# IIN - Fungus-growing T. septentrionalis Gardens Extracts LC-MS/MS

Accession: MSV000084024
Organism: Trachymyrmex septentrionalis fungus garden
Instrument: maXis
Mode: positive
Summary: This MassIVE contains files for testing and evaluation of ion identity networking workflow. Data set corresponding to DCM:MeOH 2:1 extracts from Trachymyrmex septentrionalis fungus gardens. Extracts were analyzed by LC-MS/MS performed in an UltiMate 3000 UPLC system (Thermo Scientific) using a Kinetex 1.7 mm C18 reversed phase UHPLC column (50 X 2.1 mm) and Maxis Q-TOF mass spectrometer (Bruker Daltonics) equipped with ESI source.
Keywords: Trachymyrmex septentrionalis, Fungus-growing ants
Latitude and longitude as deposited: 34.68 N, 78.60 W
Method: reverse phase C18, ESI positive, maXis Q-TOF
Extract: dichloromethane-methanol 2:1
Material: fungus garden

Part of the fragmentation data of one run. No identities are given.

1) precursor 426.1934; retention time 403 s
109.0690 83
119.0617 307
155.0180 999
166.0664 65
177.1008 79
219.0060 94
234.0187 350
234.9990 73
247.0002 236
255.0394 63
262.0092 184
272.0605 201
301.0863 138
316.0981 157
329.0816 75
339.1650 70
344.0901 304
383.2132 71

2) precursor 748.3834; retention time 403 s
404.1833 102
448.1764 999
449.1780 200
450.1798 67

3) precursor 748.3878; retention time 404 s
109.1112 50
133.0859 103
159.1060 47
283.2570 148
284.2645 54
307.2735 50
341.2170 44
369.2515 58
404.1862 103
421.2045 45
448.1725 999
449.1756 277
450.1672 127
451.1760 54
480.2111 46
525.2736 41
683.3510 43

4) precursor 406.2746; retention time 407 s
103.0532 53
105.0343 78
105.0701 98
161.0983 132
191.1435 999
192.1479 150
199.9725 41
214.1123 85
223.1153 55
239.1441 625
240.1478 117
241.1552 45
324.2230 42

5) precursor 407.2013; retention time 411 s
105.0345 801
105.0691 999
106.0390 103
106.0741 136
135.0754 60
167.9977 79
191.1407 184
225.0979 105
226.0962 79
239.1437 96
251.1016 243
252.0995 75
275.2366 56
303.1439 178
304.1303 66
304.1476 81
329.1512 118
407.1992 412

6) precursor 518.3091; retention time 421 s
98.0972 325
105.0685 540
113.0438 279
155.0188 306
169.9938 252
183.0756 266
188.1456 762
189.1472 281
213.1102 262
246.9997 248
288.1524 273
301.1363 197
308.1645 195
310.1763 289
391.1959 187
414.2465 999
415.2388 302
461.2077 191

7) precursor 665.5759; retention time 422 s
115.0897 999
116.0732 164
133.0900 124
284.2683 109
309.2816 245
311.2590 110
325.2007 147
333.2988 194
351.2998 559
352.2901 173
353.2928 119
369.3123 811
370.3180 219
387.3133 174
411.3691 113
622.0285 907
623.0431 164
662.3962 146

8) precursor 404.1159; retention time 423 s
103.0577 95
105.0707 999
106.0714 103
145.0688 55
149.0284 99
159.0762 141
159.0924 100
167.9894 58
169.9897 93
195.0895 75
223.1075 120
237.1250 92
238.1267 73
255.0731 61
266.0718 90
275.2410 330
347.2019 77
370.1395 107

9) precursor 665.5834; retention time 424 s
102.0729 101
115.0898 999
115.1198 117
116.0728 177
121.1043 97
123.1190 100
159.0762 110
177.1217 154
237.2207 101
333.3064 100
351.3003 486
352.2799 194
369.3029 235
370.3136 190
387.3087 159
621.9998 212
622.0406 415
665.5740 712

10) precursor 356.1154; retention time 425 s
105.0725 84
133.0662 847
134.0687 69
147.0821 141
148.0234 81
149.0315 142
167.9951 142
175.1138 264
179.9962 50
189.1297 195
190.1365 107
207.0845 67
266.0662 170
267.0687 52
300.0526 244
322.1231 160
336.3235 57
356.1149 999

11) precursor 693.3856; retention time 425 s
155.0970 70
167.9996 59
179.0750 66
206.7771 91
210.1281 118
233.2303 66
253.0782 60
254.1423 62
261.1667 68
297.2812 155
309.2800 92
359.1857 66
395.3364 87
527.0200 57
556.6405 61
691.4527 75
691.5080 62
693.3843 999

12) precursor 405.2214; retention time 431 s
105.0721 663
129.1004 91
153.0944 98
162.0126 123
167.9937 395
177.0771 134
181.1068 107
182.2018 93
190.9945 99
193.1062 155
221.1354 131
249.1301 998
250.1337 214
321.0981 83
327.1776 999
328.1777 119
351.1233 92
386.1215 78

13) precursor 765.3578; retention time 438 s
184.0762 77
283.2638 155
311.2955 64
312.2963 49
707.3981 999
708.4016 335
709.3854 46

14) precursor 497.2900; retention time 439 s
133.0840 74
139.0687 59
159.0994 59
168.0027 67
171.1175 62
185.0922 84
186.0900 58
207.1245 67
215.0831 58
231.1164 70
239.0526 61
283.2688 142
356.0651 75
409.3060 127
410.3228 64
415.3683 100
495.2915 130
497.2931 999

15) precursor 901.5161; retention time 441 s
111.0446 266
129.0553 697
147.0655 183
155.0723 737
173.0825 999
211.1352 994
212.1392 160
217.1082 308
229.1446 407
255.1611 766
401.2200 702
402.2236 215
439.2660 200
445.2486 361
629.3577 192
673.3680 171
847.4365 168
901.5026 355

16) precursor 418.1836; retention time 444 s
167.9955 41
175.1134 49
191.1437 999
192.1459 144
240.0800 52
240.0989 44
252.1539 48
268.0821 127
418.1832 747

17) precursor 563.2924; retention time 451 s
119.0849 89
161.1297 91
175.1352 161
177.1630 83
206.0963 81
230.0357 93
239.1422 190
240.2348 133
243.0223 100
255.2168 92
262.0978 90
307.2627 443
308.2704 87
325.1154 96
345.2118 113
450.1968 87
465.2971 90
563.2937 999

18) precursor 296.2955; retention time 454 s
97.0721 125
111.0714 118
121.1046 140
129.1455 91
156.0930 115
161.0963 158
163.1906 101
172.0890 98
182.1071 153
193.1064 129
212.1953 90
217.1619 999
219.1675 97
239.1541 80
243.1205 137
282.0528 127
282.1436 104
296.2946 319

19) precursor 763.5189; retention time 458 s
102.0919 12
107.0511 14
123.0967 13
124.0852 13
127.0449 14
131.0710 15
184.0748 161
185.0761 27
186.0780 21
283.2637 25
307.2748 13
314.1759 13
422.3386 15
525.1833 15
607.3469 14
702.4313 13
761.9948 17
763.5150 999

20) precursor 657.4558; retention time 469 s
113.1346 8
117.0924 9
167.9983 9
191.1413 16
231.0923 6
246.0913 6
247.1102 7
298.2713 6
310.2980 7
311.2892 11
322.9670 7
375.1946 9
398.2535 7
558.4045 9
560.5452 8
581.4241 8
655.4058 9
657.4593 999

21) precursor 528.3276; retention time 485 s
100.0605 181
103.0523 220
105.0540 199
105.0723 999
106.0700 165
123.1221 183
209.1357 443
209.2198 179
211.0592 227
251.1495 388
305.0946 184
320.2221 183
362.0611 212
362.0869 233
363.1353 191
401.1885 166
446.2200 468
525.3252 184

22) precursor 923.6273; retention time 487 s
121.1049 59
168.1035 49
184.0753 49
276.2020 57
307.2210 48
324.9980 68
326.0015 64
349.0216 52
365.2382 48
418.2759 48
485.7368 57
528.2815 58
750.5019 50
758.5425 57
759.2820 55
905.5585 64
922.0022 126
923.6316 999

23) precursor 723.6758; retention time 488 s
237.1148 80
238.1021 58
238.1275 52
264.2281 57
280.2620 53
362.3427 999
363.3486 82
721.4179 106

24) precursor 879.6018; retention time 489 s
115.0779 363
284.9926 505
287.1512 383
305.9793 999
322.0321 466
391.1837 399
418.7625 399
502.3200 403
508.3354 375
526.3004 407
563.1100 371
596.3112 395
599.5142 549
600.5361 387
818.2142 379
875.6052 419
876.6214 691
877.4519 466

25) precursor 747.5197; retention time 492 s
109.1036 431
152.1559 327
184.0838 318
191.1460 414
209.9994 351
292.1569 378
306.2701 331
312.2921 381
386.3448 999
486.3499 404
509.3395 428
573.4705 314
574.4619 367
603.5185 675
603.5503 658
604.5245 899
604.5551 765
662.3671 331

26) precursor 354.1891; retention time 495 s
101.0436 14
104.0639 40
105.0755 13
117.0723 30
118.0809 42
131.0886 27
132.0936 14
145.0997 25
150.0008 17
164.0891 29
228.0484 278
229.0529 56
230.0405 25
268.0813 125
269.0891 29
282.0932 25
298.1234 13
354.1893 999

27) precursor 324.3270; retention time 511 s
109.0968 24
142.1246 43
151.1520 27
167.9646 26
167.9957 266
168.9923 27
170.0406 23
184.2101 21
199.9693 27
212.2159 26
242.2135 27
242.2453 82
247.2447 26
264.1007 25
270.2774 37
284.2982 47
307.1472 24
324.3257 999

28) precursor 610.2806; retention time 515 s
217.1608 151
235.1369 42
281.1528 73
282.1636 46
295.2069 999
296.2099 303
356.1130 98
443.2919 68
610.2788 261

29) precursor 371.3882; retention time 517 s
111.1187 129
121.0677 78
149.0927 90
162.1752 107
165.9773 91
166.9836 164
167.9767 265
179.0990 72
180.8747 85
199.0370 80
199.9376 95
199.9676 301
200.9699 273
201.9624 999
202.9665 86
270.0179 94
300.2414 73
344.3309 90

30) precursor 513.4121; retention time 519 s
105.0753 36
136.0630 28
161.1350 27
189.1288 90
209.1344 27
223.1153 35
237.1292 100
257.1922 28
263.0659 31
265.2030 43
279.1772 95
293.1876 176
349.2505 27
356.1139 52
404.1098 27
412.1711 59
458.1649 59
513.4105 999

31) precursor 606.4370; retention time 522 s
189.1268 68
216.1090 44
217.1250 79
236.1369 41
276.1617 544
277.1580 47
295.2136 44
304.1519 403
305.1662 41
322.1648 999
323.1708 220
417.2834 46
434.2894 229
435.2901 81
546.4128 65
547.4272 66
606.4338 84

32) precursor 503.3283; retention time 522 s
251.0471 999
252.0512 165
336.1805 42
377.1839 167
378.1892 63
391.2177 47
393.3918 44
446.2876 45
503.3341 83

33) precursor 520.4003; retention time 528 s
167.9937 225
181.1195 127
190.1226 224
191.1065 356
209.1167 198
219.1075 127
236.1246 115
250.1462 999
251.0469 156
251.1467 594
252.0525 193
278.1406 591
284.2982 168
296.1551 442
300.1504 127
366.3807 120
408.2727 190
520.3972 341

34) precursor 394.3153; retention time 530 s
103.0537 116
123.0331 78
135.0284 508
136.0368 132
137.0418 999
138.0459 262
145.0740 56
150.0340 49
153.0375 154
167.9951 85
169.9989 67
215.1398 49
225.1527 50
229.1208 58
251.2854 61
266.2415 79
284.2879 59
394.3145 55

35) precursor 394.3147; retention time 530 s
104.0603 67
135.0272 274
137.0441 999
137.0694 52
138.0458 60
139.0407 70
145.1050 56
153.0386 62
167.9951 178
392.3893 82

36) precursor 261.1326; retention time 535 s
147.1260 116
178.0486 53
182.1201 110
183.0927 64
186.0600 85
220.1330 44
221.1541 51
261.1328 999

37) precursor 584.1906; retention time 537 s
163.0332 935
185.1025 134
245.1126 250
246.1125 93
282.1875 175
283.1919 58
303.1497 60
307.1337 72
335.1230 472
337.1357 66
417.1596 72
417.2025 999
418.2057 194
419.2023 119
476.0008 69
558.0145 238
566.4588 119
567.4637 66

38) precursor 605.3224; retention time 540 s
128.9218 77
167.9936 59
170.9703 999
171.9667 67
172.9674 101
181.0482 516
182.0501 73
213.0151 146
229.1593 60
340.0813 101
341.0896 69
355.1174 77
391.2530 85
396.1468 468
397.1477 237
398.1368 77
404.2085 80
570.2053 59

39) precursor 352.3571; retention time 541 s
167.9938 276
168.9988 28
169.9920 39
242.2473 20
270.2816 17
298.3136 22
350.1996 30
352.3584 999

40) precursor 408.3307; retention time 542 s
107.0814 94
109.0973 112
110.1035 130
111.1144 288
123.1139 88
134.1054 91
135.0255 118
137.0430 999
138.0509 96
155.0868 87
159.9905 99
168.0075 103
168.0210 117
169.9999 137
175.1545 90
177.1655 148
254.1602 133
284.2956 122

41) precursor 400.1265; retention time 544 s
166.9861 999
167.9922 117
168.9846 89
201.9618 134
231.9371 289

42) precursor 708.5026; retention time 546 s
99.0768 248
117.0913 485
157.1208 999
158.1259 320
170.9691 239
177.1180 460
306.1415 264
363.1716 287
379.2161 258
488.1711 314
543.2773 260
564.5041 262
594.3987 308
704.9868 233
705.4838 518
705.5195 645
706.4316 244
706.5298 647

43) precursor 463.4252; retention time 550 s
169.9905 40
256.2638 999
257.2708 102
338.3449 764
338.4081 42
339.3491 173

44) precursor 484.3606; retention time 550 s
129.0726 134
137.0459 202
142.0668 57
185.1209 53
207.1222 253
219.1113 41
220.1147 999
221.1177 306
288.1775 49
291.1063 40
302.1542 40
340.3055 47
482.2072 70
484.3661 114

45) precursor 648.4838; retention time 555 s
190.1263 359
226.1287 140
245.1194 233
257.2290 166
276.1602 153
286.1400 715
287.1467 139
301.1183 206
304.1533 950
322.1584 237
332.1479 135
332.2180 162
350.1637 165
378.2234 999
379.2209 134
406.2171 291
490.3555 141
648.4742 409

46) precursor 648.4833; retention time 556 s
188.1096 147
190.1237 432
244.1406 150
245.1148 268
279.0897 205
286.1449 999
287.1475 223
304.1571 513
305.1576 193
322.1713 431
323.1591 152
350.1663 184
351.1650 161
368.3897 170
378.2250 217
462.2749 174
490.3475 251
648.4877 328

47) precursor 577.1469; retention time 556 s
159.1154 48
165.9776 84
167.9952 41
173.1338 53
187.1115 627
201.1614 52
215.1802 94
228.1552 44
243.1748 404
244.1823 85
261.1304 122
354.0977 267
355.0966 66
382.1657 54
410.1612 999
411.1625 265
412.1559 108
577.1466 241

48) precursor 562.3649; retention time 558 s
105.0745 149
175.0175 157
201.0326 483
211.0546 169
243.1376 133
251.0454 999
252.0502 199
269.1590 130
279.9311 200
310.2142 134
310.3071 158
312.3263 154
364.3426 132
377.1845 857
377.3242 138
378.1884 263
503.3273 364
559.3723 125

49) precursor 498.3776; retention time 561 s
105.0396 108
129.0699 422
137.0428 633
138.0470 115
139.0436 47
163.0598 143
179.9993 44
199.9647 69
205.0987 51
207.1178 999
208.1192 308
223.1201 62
241.1065 188

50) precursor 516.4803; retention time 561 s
95.0823 202
135.1148 221
153.1290 166
167.9969 233
175.0546 130
175.1186 119
182.1881 220
200.0610 100
203.1021 106
252.2289 260
256.2644 251
272.2414 97
310.3096 715
391.2090 112
415.2062 95
446.4288 999
447.4415 181
514.2094 95

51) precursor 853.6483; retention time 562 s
95.0821 170
97.0702 180
117.0928 422
124.0894 168
167.9955 176
208.1052 186
233.1805 168
288.1562 326
289.1248 175
306.1762 356
307.1693 275
321.2545 190
334.1620 902
335.1697 237
346.2577 999
347.2579 485
352.1807 740
853.6388 443

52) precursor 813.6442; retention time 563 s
118.1206 219
120.0825 478
121.0840 191
171.1562 204
189.1620 336
231.1153 217
254.1013 195
272.1998 999
290.2073 396
426.2416 154
496.4517 237
524.4552 373
538.3792 249
539.3466 152
607.4760 329
752.5626 200
753.5766 162
795.6328 267

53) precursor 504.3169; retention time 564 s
167.9942 724
168.9946 64
169.9890 107
251.0466 183
376.2115 879
377.2187 237
378.2127 71
404.2089 999
405.2121 476
406.2093 130

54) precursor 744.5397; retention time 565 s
167.9935 52
216.1387 72
234.1464 59
245.1346 54
272.1257 109
290.1396 178
299.2066 55
305.1697 82
306.1722 73
308.1451 314
324.2361 52
572.3960 93
573.3998 86
684.5083 143
685.4984 53
685.5355 89
742.5153 336
744.5355 999

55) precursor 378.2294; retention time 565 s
151.0274 42
167.9944 999
168.0425 46
169.0023 97
169.9993 68
283.1248 54
298.3091 119

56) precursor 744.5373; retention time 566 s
158.1249 56
166.1045 110
167.9969 76
184.0721 202
185.1357 72
251.0945 103
262.1416 95
308.1461 182
322.3305 56
332.1719 58
343.2126 64
464.1469 61
521.2911 61
632.4230 183
684.5062 130
685.5234 107
742.5253 70
744.5424 999

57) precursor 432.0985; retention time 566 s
109.1012 156
123.0931 83
125.1034 94
131.0656 73
137.0625 76
144.0252 69
166.9860 160
167.9945 999
168.9921 120
180.0666 69
193.1191 65
198.9572 876
198.9981 70
203.1760 84
264.9204 83
267.2050 69
311.2857 123
316.2855 76

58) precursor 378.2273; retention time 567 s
114.1295 84
167.9950 999
168.9985 255
169.9877 90
178.1213 42
239.0753 45
298.3173 46

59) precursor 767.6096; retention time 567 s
111.0873 149
157.1193 187
179.9934 154
184.0744 219
244.1145 144
251.1069 141
263.0928 158
263.1281 149
271.0978 218
280.1528 282
290.1383 211
308.1498 999
310.1472 148
337.1751 166
372.2849 176
381.2497 201
433.2059 141
487.3293 206

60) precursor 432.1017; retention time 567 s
107.0815 147
108.0058 108
161.0966 130
166.9837 373
167.1465 100
167.9924 842
171.9799 110
189.1224 120
198.9599 999
199.9413 123
200.9372 101
233.9397 86
236.1084 86
263.9141 102
311.2877 149
378.0938 97
389.3585 144
422.7116 87

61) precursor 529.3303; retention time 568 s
133.1071 44
136.0165 46
167.9958 522
174.1239 41
206.0117 40
208.1582 45
244.1986 44
259.2484 43
305.1480 51
381.3757 51
402.2280 435
403.2242 164
404.2337 84
429.2479 51
430.2293 999
431.2267 349
432.2204 106
448.3856 42

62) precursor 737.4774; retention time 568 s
125.0840 35
137.1294 41
145.1007 46
173.1357 67
185.0759 60
193.1066 36
245.1097 41
245.1436 46
248.1444 39
262.1476 67
279.1414 35
306.1464 50
308.1546 264
309.1552 52
363.1840 36
363.2705 45
493.4351 51
737.4814 999

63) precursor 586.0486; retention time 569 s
149.1028 123
167.0920 92
167.9955 121
181.0718 97
191.0101 999
192.0142 150
247.0720 848
248.0790 141
292.0859 112
303.1418 96
320.0565 121
455.9889 191
475.9940 263
476.0751 100
496.0079 94
558.0265 552
560.0009 105
584.3785 99

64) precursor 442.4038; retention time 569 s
131.0873 999
137.1296 68
164.1550 116
193.0845 110
205.1234 99
211.1241 90
214.1251 110
219.0055 128
233.1815 92
251.1617 123
277.1745 76
312.3232 260
334.3548 105
359.3593 69
361.3587 56
399.0492 85
408.4219 93
440.4044 64

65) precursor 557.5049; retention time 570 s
109.0988 84
111.0794 63
119.0837 67
134.0662 58
167.9910 96
209.1620 368
210.1628 137
221.1076 54
225.1677 56
236.0980 64
245.1637 59
289.2331 57
291.2430 999
292.2477 214
375.3485 59
377.3203 61
475.4275 80
557.4985 61

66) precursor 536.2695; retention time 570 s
121.1027 45
137.0393 49
155.0901 42
167.0904 66
167.9937 48
225.1342 85
253.1669 45
261.2153 53
267.2145 45
282.2748 98
295.2084 999
296.2122 186
297.2066 87
313.2189 51
369.2842 174

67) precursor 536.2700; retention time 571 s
137.0433 49
155.0875 42
225.1301 113
295.2080 999
296.2100 174
297.2072 77
313.2203 81
369.2776 150
370.2854 46

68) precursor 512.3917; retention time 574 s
105.0736 164
115.0586 168
129.0692 242
131.0780 137
137.0470 641
139.0377 135
149.0434 122
175.0254 145
175.0594 177
194.1886 127
207.1198 999
241.1026 298
310.3250 122
329.1333 129
348.1825 153
389.2893 122
427.2469 174
469.3176 124

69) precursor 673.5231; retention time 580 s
167.9995 70
177.0898 999
178.0955 47
193.1218 406
265.1771 172
266.1858 40
337.2375 451
497.3836 91

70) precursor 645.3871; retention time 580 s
111.0432 95
139.1112 79
177.0914 999
178.0880 133
193.1227 484
249.1515 72
265.1783 132
337.2334 903
338.2417 91
470.3193 113
471.3118 195
472.3218 181
489.1800 136
490.1708 86
491.1790 81
497.3838 345
498.3865 195
515.1991 76

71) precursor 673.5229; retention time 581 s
111.1112 65
172.0739 60
177.0898 999
178.0936 128
190.1736 53
193.1186 473
215.0525 58
217.0623 54
235.1302 60
265.1784 467
266.0740 61
337.2396 595
338.2324 99
425.3223 109
489.3655 52
497.3741 190
533.2518 53
669.8411 70

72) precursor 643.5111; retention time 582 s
177.0887 999
178.0925 85
179.1061 45
193.1205 316
194.1237 52
265.1764 61
337.2330 246
338.2346 61
470.3112 49
497.3795 213
498.3927 46

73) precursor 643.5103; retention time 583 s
163.0720 135
169.0981 83
177.0914 999
193.1192 539
194.1284 179
223.0888 76
250.1531 75
265.1837 86
333.1275 100
337.2352 489
449.2934 80
471.1771 113
489.1734 78
491.1705 90
497.3736 269
498.3853 179
530.2115 109
626.4894 86

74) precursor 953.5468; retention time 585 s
107.0479 150
158.9967 152
163.1137 436
415.1780 251
527.2916 241
563.2279 999
564.2464 302
565.2173 260
619.2937 545
620.2871 289
675.3446 882
676.3589 446
711.2740 206
729.2895 141
731.4081 686
732.4105 251
767.3315 166
950.1406 192
